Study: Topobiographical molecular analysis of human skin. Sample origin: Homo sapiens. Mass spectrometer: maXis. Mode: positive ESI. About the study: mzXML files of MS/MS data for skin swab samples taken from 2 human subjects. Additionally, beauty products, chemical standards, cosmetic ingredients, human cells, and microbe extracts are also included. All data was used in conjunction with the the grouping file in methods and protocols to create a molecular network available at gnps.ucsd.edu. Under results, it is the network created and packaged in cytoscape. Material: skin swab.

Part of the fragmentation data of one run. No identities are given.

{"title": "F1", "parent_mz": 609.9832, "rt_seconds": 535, "peak_list": [[116.1157, 96], [154.0959, 101], [173.1549, 160], [175.1365, 188], [177.1169, 115], [197.9779, 101], [233.1733, 92], [269.7121, 105], [270.2193, 115], [290.2248, 87], [293.6967, 87], [298.7365, 119], [299.7299, 96], [301.2192, 105], [327.7700, 96], [353.9063, 96], [427.3093, 124], [435.2720, 105], [438.3511, 101], [439.8300, 96], [445.8547, 92], [452.2458, 92], [567.8447, 101], [586.1013, 124], [597.9589, 192], [598.4465, 408], [598.9495, 266], [600.4421, 160], [600.9313, 96], [601.1318, 87], [606.4708, 312], [606.9681, 999], [607.4672, 316], [607.5359, 105]]}

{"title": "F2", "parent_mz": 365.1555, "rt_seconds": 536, "peak_list": [[243.0948, 951], [337.1370, 951], [340.0014, 999], [363.0118, 999]]}

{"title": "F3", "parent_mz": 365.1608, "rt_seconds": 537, "peak_list": [[107.9686, 999], [129.9893, 428], [141.1106, 339], [151.0996, 393], [192.9427, 268], [243.0941, 517], [265.0801, 375], [324.3521, 446]]}

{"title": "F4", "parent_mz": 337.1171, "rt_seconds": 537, "peak_list": [[107.9680, 999], [228.1668, 526], [250.8965, 579], [271.9738, 605], [272.2165, 500], [275.1239, 500], [275.2625, 710], [294.2386, 552]]}

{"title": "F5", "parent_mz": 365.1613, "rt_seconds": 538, "peak_list": [[141.1161, 999], [164.0752, 884], [192.9416, 730], [194.8463, 884], [213.0095, 768], [226.9555, 730], [243.0990, 768], [349.2617, 730]]}

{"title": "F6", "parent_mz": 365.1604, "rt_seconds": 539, "peak_list": [[107.9689, 845], [125.0991, 730], [141.1136, 730], [158.9563, 730], [162.9034, 769], [177.0768, 769], [208.1971, 730], [227.1743, 999], [237.9674, 730], [325.2018, 806]]}

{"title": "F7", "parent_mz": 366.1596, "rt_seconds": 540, "peak_list": [[123.9432, 908], [129.9878, 908], [135.0077, 954], [170.1586, 999], [238.2404, 908], [243.1080, 863], [267.1465, 999], [268.8748, 863], [284.8246, 863], [309.1317, 999]]}

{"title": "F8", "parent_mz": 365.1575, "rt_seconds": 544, "peak_list": [[107.9653, 807], [111.0559, 884], [243.0985, 999], [281.8854, 845], [300.0713, 769], [349.1866, 730], [351.2255, 845]]}

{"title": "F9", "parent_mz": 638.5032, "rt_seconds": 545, "peak_list": [[173.1532, 197], [174.1561, 62], [249.2082, 72], [251.1863, 78], [256.1577, 60], [269.7194, 101], [272.1935, 186], [289.2333, 65], [298.7361, 83], [299.2428, 70], [328.2451, 65], [405.3172, 60], [408.4506, 70], [593.9340, 62], [623.4159, 60], [626.9763, 380], [627.4803, 331], [627.5479, 62], [627.9736, 83], [629.4479, 212], [629.9566, 93], [632.9450, 62], [635.4866, 999], [635.6773, 75], [635.9886, 852], [636.4915, 507], [636.6376, 83], [636.9897, 228]]}

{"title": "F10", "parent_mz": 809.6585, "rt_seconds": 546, "peak_list": [[115.0725, 487], [115.1110, 999], [117.0914, 435], [118.0961, 538], [157.1165, 563], [173.1548, 487], [174.1546, 820], [175.1357, 512], [192.1137, 589], [231.1922, 538], [233.1799, 538], [240.0940, 487], [283.2726, 640], [289.1046, 512], [289.2365, 871], [298.7436, 487], [301.7303, 717], [304.8985, 487], [369.1395, 589], [453.3455, 487], [487.3320, 359], [501.3328, 563], [540.4071, 640], [640.4443, 512], [643.5224, 359], [706.5169, 512], [727.5452, 615], [786.7370, 563], [801.5782, 461], [802.0942, 359], [805.6501, 487], [806.5540, 333], [808.0422, 640]]}

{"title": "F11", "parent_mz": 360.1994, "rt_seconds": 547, "peak_list": [[99.0841, 90], [105.0347, 154], [106.0355, 67], [107.9677, 60], [123.9387, 67], [128.9530, 64], [129.9891, 67], [149.1346, 77], [163.0754, 999], [164.0795, 275], [183.8954, 70], [187.9481, 70], [191.1002, 47], [192.9443, 94], [208.9147, 84], [247.0858, 70], [277.9251, 64]]}

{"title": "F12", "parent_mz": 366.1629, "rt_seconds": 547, "peak_list": [[151.1022, 777], [228.1190, 814], [243.0988, 999], [256.8744, 999], [282.8214, 703], [319.2914, 703]]}

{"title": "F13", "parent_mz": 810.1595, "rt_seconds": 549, "peak_list": [[97.1071, 204], [115.0746, 185], [115.1139, 379], [117.0911, 435], [157.1166, 194], [160.1414, 185], [173.1507, 999], [174.1573, 361], [175.1321, 194], [208.9231, 194], [227.2003, 194], [231.1950, 204], [234.1822, 379], [235.1568, 176], [265.9581, 176], [270.2192, 176], [337.1053, 213], [353.0540, 213], [386.2945, 231], [487.1103, 185], [513.7397, 204], [536.8499, 204], [544.3941, 194], [620.4412, 194], [643.5322, 194], [644.8888, 176], [652.6541, 185], [680.4711, 176], [732.0141, 176], [776.6597, 213], [807.5189, 185], [808.2574, 213], [808.4778, 194]]}

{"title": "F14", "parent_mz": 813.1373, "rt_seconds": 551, "peak_list": [[103.0776, 66], [115.1117, 116], [117.0915, 153], [173.1545, 318], [175.1323, 97], [175.1610, 75], [197.1172, 72], [216.9239, 75], [231.1987, 69], [283.2617, 87], [293.8874, 72], [347.2738, 94], [370.2635, 78], [371.2397, 100], [427.3126, 72], [429.2823, 116], [444.3529, 122], [487.3384, 72], [503.4408, 81], [561.4667, 69], [643.5129, 81], [706.1526, 94], [788.2046, 81], [794.5694, 69], [801.0973, 72], [809.6143, 718], [810.1151, 999], [810.6194, 730], [810.7519, 84], [810.9457, 78], [811.1262, 344], [811.5333, 144], [811.6253, 247]]}

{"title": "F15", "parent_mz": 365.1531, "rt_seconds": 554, "peak_list": [[107.9688, 954], [145.9585, 999], [243.0939, 817], [325.1983, 863]]}

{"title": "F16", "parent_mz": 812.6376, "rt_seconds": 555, "peak_list": [[115.1115, 49], [117.0916, 23], [173.1519, 116], [174.1563, 25], [175.1329, 46], [215.1594, 21], [231.1983, 51], [233.1751, 40], [255.1601, 31], [289.2375, 29], [327.7741, 21], [365.1391, 26], [369.2599, 32], [601.4312, 26], [715.5258, 21], [801.1053, 54], [801.6028, 24], [802.0962, 30], [804.0833, 30], [804.6908, 21], [808.6611, 24], [809.5120, 38], [809.6169, 835], [809.7515, 22], [809.9927, 24], [810.1168, 999], [810.2584, 21], [810.6183, 509], [810.8284, 28], [811.1219, 233]]}

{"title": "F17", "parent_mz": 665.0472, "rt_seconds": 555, "peak_list": [[115.1163, 521], [117.0914, 434], [147.0969, 434], [174.1551, 412], [227.2038, 412], [255.1252, 456], [269.7233, 630], [277.9480, 500], [281.2491, 434], [282.2804, 412], [330.2299, 587], [337.2762, 521], [340.8419, 456], [354.9325, 587], [356.7852, 456], [362.8987, 521], [373.2313, 456], [408.2828, 434], [447.2882, 434], [494.7586, 456], [505.8313, 412], [543.1620, 434], [619.4376, 500], [621.4077, 456], [656.0026, 847], [656.5017, 999], [658.4665, 456], [658.8185, 456], [659.7662, 434], [660.9841, 478], [662.4946, 434], [663.2145, 434], [663.5002, 434]]}

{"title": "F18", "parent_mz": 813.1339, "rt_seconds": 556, "peak_list": [[115.0770, 60], [115.1107, 72], [117.0916, 78], [173.1540, 110], [174.1594, 31], [200.8588, 33], [231.1997, 62], [232.2013, 38], [233.1764, 40], [269.7183, 47], [290.2396, 28], [298.7435, 31], [366.2772, 23], [371.2391, 37], [387.2688, 35], [430.2971, 25], [445.3253, 31], [561.4489, 22], [801.6040, 23], [802.1074, 33], [803.5872, 28], [808.6846, 34], [809.0447, 22], [809.6183, 628], [810.0490, 29], [810.1166, 999], [810.6187, 593], [811.1234, 441], [811.2005, 33], [811.6243, 166]]}

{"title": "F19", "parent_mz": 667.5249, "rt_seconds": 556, "peak_list": [[117.0929, 68], [141.1162, 68], [159.1394, 65], [173.1543, 157], [184.9053, 77], [197.2543, 74], [227.1941, 65], [231.1984, 221], [233.1743, 68], [261.2073, 71], [272.1991, 71], [289.2321, 101], [290.2372, 77], [291.2168, 98], [298.7418, 71], [311.3204, 98], [328.3250, 68], [334.8451, 74], [344.8064, 68], [549.4864, 68], [579.7515, 74], [654.7626, 61], [655.9993, 157], [658.0021, 65], [664.1721, 61], [664.5117, 602], [665.0112, 999], [665.5129, 728], [665.8160, 77], [666.0171, 224]]}

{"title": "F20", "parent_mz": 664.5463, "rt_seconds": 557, "peak_list": [[107.9666, 242], [115.1125, 338], [117.0900, 942], [145.1189, 234], [173.1541, 999], [175.1304, 185], [227.1983, 427], [231.1910, 306], [260.9405, 346], [282.2767, 427], [283.2607, 266], [301.2199, 185], [310.3048, 282], [326.2602, 193], [327.7661, 226], [365.3073, 177], [587.9996, 193], [656.0013, 612], [656.4963, 572], [657.0059, 411], [657.5038, 217], [658.2362, 185], [658.9705, 201], [661.7861, 209]]}

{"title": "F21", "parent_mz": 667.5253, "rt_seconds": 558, "peak_list": [[115.1125, 65], [117.0910, 86], [173.1518, 112], [174.1590, 86], [227.2015, 152], [228.2027, 62], [231.1919, 106], [269.7198, 59], [282.2761, 36], [284.8102, 37], [298.7373, 59], [301.2250, 42], [328.2709, 42], [359.2604, 48], [656.0013, 156], [656.5029, 58], [657.0101, 94], [657.5031, 36], [658.4710, 109], [658.9824, 58], [659.4716, 37], [664.0029, 54], [664.3839, 36], [664.5113, 999], [665.0118, 959], [665.3549, 36], [665.5178, 297], [665.7113, 40], [666.0149, 201]]}

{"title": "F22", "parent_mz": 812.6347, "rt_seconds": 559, "peak_list": [[115.1115, 72], [116.1145, 24], [117.0905, 82], [157.1228, 26], [173.1535, 145], [175.1343, 57], [185.1323, 31], [231.1953, 74], [233.1737, 67], [269.7247, 27], [289.2384, 34], [291.2163, 23], [349.2580, 22], [369.2715, 36], [430.2796, 20], [443.8423, 20], [543.3786, 21], [545.3434, 24], [802.1063, 47], [809.6143, 915], [809.8051, 26], [810.1161, 999], [810.2303, 26], [810.3700, 28], [810.6187, 705], [811.1226, 271]]}

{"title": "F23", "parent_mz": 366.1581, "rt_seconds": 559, "peak_list": [[149.1316, 999], [214.9609, 791], [311.0677, 833], [363.1370, 874]]}

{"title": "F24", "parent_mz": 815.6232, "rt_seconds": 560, "peak_list": [[107.9712, 44], [115.1103, 105], [117.0969, 37], [118.0963, 73], [173.1253, 37], [173.1549, 152], [174.1584, 51], [185.1350, 46], [214.1507, 46], [232.1939, 44], [243.9544, 37], [314.1982, 39], [330.2388, 46], [332.8868, 37], [371.2325, 68], [382.3039, 39], [430.2844, 42], [487.3237, 56], [644.5249, 39], [811.1379, 47], [811.3134, 39], [811.3587, 46], [811.6048, 93], [811.8777, 42], [812.0920, 975], [812.5065, 47], [812.5931, 999], [813.0956, 603], [813.5995, 298], [813.9885, 51], [814.0992, 101]]}

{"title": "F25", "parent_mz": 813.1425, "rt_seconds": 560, "peak_list": [[115.0726, 24], [115.1116, 66], [117.0901, 71], [159.1361, 22], [173.1527, 98], [174.1553, 25], [175.1306, 28], [231.1944, 42], [233.1736, 31], [234.1729, 26], [251.1895, 23], [371.2370, 22], [405.3199, 22], [407.3024, 21], [427.2992, 23], [601.4262, 22], [795.5295, 21], [801.6017, 30], [802.1088, 30], [804.5764, 24], [809.0640, 34], [809.6135, 719], [809.9536, 24], [810.1177, 999], [810.6175, 585], [811.1202, 199], [811.5460, 22], [811.6223, 126]]}

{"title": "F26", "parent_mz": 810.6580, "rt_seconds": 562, "peak_list": [[115.1114, 724], [116.1154, 135], [117.0915, 632], [173.1524, 999], [175.1321, 405], [185.1384, 151], [203.1638, 151], [231.1958, 416], [233.1734, 551], [250.2037, 135], [269.7145, 232], [289.2297, 178], [298.7362, 162], [311.2382, 135], [313.1988, 259], [371.2434, 173], [389.2692, 130], [424.3362, 135], [435.2751, 167], [444.3478, 140], [445.2997, 151], [503.3513, 135], [676.4751, 157], [684.9059, 140], [746.0921, 140], [801.1070, 259], [801.6091, 248], [807.5861, 146], [808.5600, 157]]}

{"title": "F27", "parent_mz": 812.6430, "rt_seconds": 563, "peak_list": [[108.0861, 23], [115.1114, 117], [117.0914, 62], [146.1165, 26], [173.1533, 161], [175.1340, 48], [215.1439, 25], [231.1964, 90], [232.1951, 40], [233.1758, 44], [289.2249, 30], [290.2207, 24], [299.2333, 25], [347.2719, 30], [371.2467, 30], [385.8054, 23], [414.8312, 23], [487.3344, 24], [503.3506, 28], [561.3902, 29], [721.5075, 28], [802.0934, 47], [804.0730, 34], [808.6401, 23], [809.6119, 999], [809.9446, 35], [810.1144, 738], [810.2228, 43], [810.6146, 385], [810.7178, 39], [811.1165, 178]]}

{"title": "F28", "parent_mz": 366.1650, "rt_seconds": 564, "peak_list": [[187.2073, 604], [192.9427, 349], [243.0986, 999]]}

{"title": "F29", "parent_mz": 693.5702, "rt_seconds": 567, "peak_list": [[107.9665, 366], [116.0836, 416], [117.0882, 999], [155.1441, 316], [158.9661, 383], [173.1524, 350], [175.1383, 333], [221.1641, 316], [231.1934, 333], [255.1628, 316], [269.7292, 316], [270.2160, 433], [280.2622, 316], [298.2766, 616], [298.7392, 350], [310.2824, 316], [347.2689, 316], [356.7883, 383], [369.2696, 466], [387.2603, 333], [407.2944, 366], [416.2993, 450], [629.4421, 350], [685.0040, 916], [686.0259, 333], [690.5435, 316], [691.0190, 433], [691.4489, 566], [691.4995, 383]]}

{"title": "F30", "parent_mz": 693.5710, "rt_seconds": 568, "peak_list": [[97.0660, 360], [115.1096, 999], [117.0901, 868], [173.1535, 900], [175.1344, 622], [185.1350, 344], [233.1803, 344], [241.2014, 393], [280.2630, 491], [289.2437, 393], [291.2217, 377], [292.2744, 393], [298.7386, 409], [310.3037, 377], [311.2921, 360], [327.7630, 344], [347.3063, 377], [356.8149, 377], [388.2786, 344], [455.2955, 426], [560.3937, 426], [685.0283, 573], [685.5240, 950], [686.0244, 557], [688.0044, 459], [690.5181, 459]]}

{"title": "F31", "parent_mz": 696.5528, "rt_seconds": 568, "peak_list": [[116.1137, 77], [117.0895, 81], [118.0930, 77], [173.1507, 262], [174.1575, 96], [176.1361, 88], [233.1777, 81], [241.2077, 100], [281.2622, 88], [327.7522, 118], [330.2296, 92], [347.2786, 81], [359.2677, 92], [414.8203, 81], [540.4033, 85], [559.0109, 85], [679.4712, 92], [685.0329, 129], [685.2241, 96], [685.5144, 122], [686.0358, 118], [688.4038, 92], [693.4507, 92], [693.5321, 752], [693.6091, 77], [693.6601, 96], [693.6981, 88], [694.0339, 999], [694.1328, 81], [694.5364, 715], [695.0312, 203]]}

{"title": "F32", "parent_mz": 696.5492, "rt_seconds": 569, "peak_list": [[115.1094, 84], [117.0919, 59], [134.1197, 35], [173.1530, 182], [185.1368, 40], [214.1536, 33], [231.1947, 70], [233.1746, 74], [242.2124, 33], [269.7157, 51], [270.2241, 33], [283.2664, 31], [298.7550, 33], [299.7434, 31], [301.2165, 33], [315.9044, 32], [365.1336, 50], [369.2604, 29], [385.8051, 31], [685.0127, 154], [685.5223, 136], [686.0148, 29], [687.5016, 59], [688.4945, 38], [693.1801, 29], [693.4453, 31], [693.5322, 999], [693.6353, 38], [693.8450, 32], [693.9358, 35], [694.0333, 737], [694.5338, 322], [695.0371, 200]]}

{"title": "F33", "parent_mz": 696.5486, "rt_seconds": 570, "peak_list": [[115.1119, 78], [117.0921, 62], [173.1536, 113], [231.1949, 49], [233.1746, 56], [269.7298, 24], [272.2104, 24], [292.2202, 34], [301.2235, 28], [327.7884, 25], [371.2442, 24], [472.8292, 26], [601.0839, 25], [685.0251, 98], [685.5214, 111], [686.0152, 46], [688.0066, 36], [688.4982, 33], [693.5342, 811], [694.0326, 999], [694.4738, 48], [694.5362, 366], [694.7568, 49], [695.0395, 80]]}

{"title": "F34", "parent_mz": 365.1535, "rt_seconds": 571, "peak_list": [[129.9892, 999], [133.0902, 832], [151.0950, 707], [158.9689, 832], [165.0777, 791], [184.8918, 874], [322.3221, 791], [348.3151, 791]]}

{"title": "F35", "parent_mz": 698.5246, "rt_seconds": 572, "peak_list": [[173.1529, 55], [185.1323, 42], [214.1542, 44], [250.2548, 40], [269.2465, 40], [269.8634, 39], [291.2149, 48], [292.2200, 39], [347.2804, 40], [348.2852, 39], [358.8571, 39], [393.8379, 39], [399.7665, 40], [429.2802, 55], [496.0502, 48], [694.5377, 112], [695.0383, 57], [696.0098, 861], [696.5131, 999], [697.0095, 418]]}

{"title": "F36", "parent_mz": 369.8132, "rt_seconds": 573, "peak_list": [[107.9646, 999], [141.1184, 608], [190.9034, 413], [243.9388, 586], [255.2138, 435], [268.2589, 456], [324.3265, 652], [325.2088, 435], [335.7914, 500], [367.1423, 435]]}

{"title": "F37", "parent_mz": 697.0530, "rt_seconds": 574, "peak_list": [[115.1121, 64], [116.1180, 64], [173.1585, 80], [214.1501, 67], [232.2183, 54], [233.1756, 67], [247.1884, 67], [272.2071, 80], [301.7137, 64], [311.2888, 54], [371.2573, 72], [464.8994, 64], [530.8331, 54], [543.3888, 62], [552.5198, 54], [564.8080, 56], [685.0069, 136], [686.5128, 56], [687.0330, 62], [687.4853, 144], [693.5295, 568], [694.0314, 999], [694.5361, 349], [694.6205, 85], [695.0244, 77], [695.5196, 90]]}

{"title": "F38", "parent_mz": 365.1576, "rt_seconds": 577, "peak_list": [[107.9644, 888], [125.0611, 703], [129.9913, 999], [151.0973, 740], [184.8969, 777], [237.0847, 851], [243.1016, 703]]}

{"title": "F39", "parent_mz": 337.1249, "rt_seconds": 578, "peak_list": [[107.9645, 869], [193.1183, 825], [220.1807, 999], [303.2279, 825]]}

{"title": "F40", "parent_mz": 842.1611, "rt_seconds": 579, "peak_list": [[115.1140, 151], [116.1184, 44], [117.0884, 179], [139.0735, 51], [173.1523, 207], [175.1323, 68], [185.1351, 44], [214.1630, 47], [231.1972, 77], [232.1970, 61], [233.1739, 47], [245.1483, 44], [311.2151, 47], [330.2261, 56], [371.7882, 51], [387.2726, 49], [389.2666, 47], [526.8416, 51], [587.4793, 54], [760.5058, 47], [760.6758, 47], [787.1847, 56], [832.6084, 54], [835.9333, 44], [838.2112, 51], [838.5491, 77], [838.6370, 999], [839.1362, 694], [839.2994, 68], [839.5333, 47], [839.5739, 144], [839.6431, 368], [839.8352, 47], [840.1435, 249], [840.6377, 154]]}
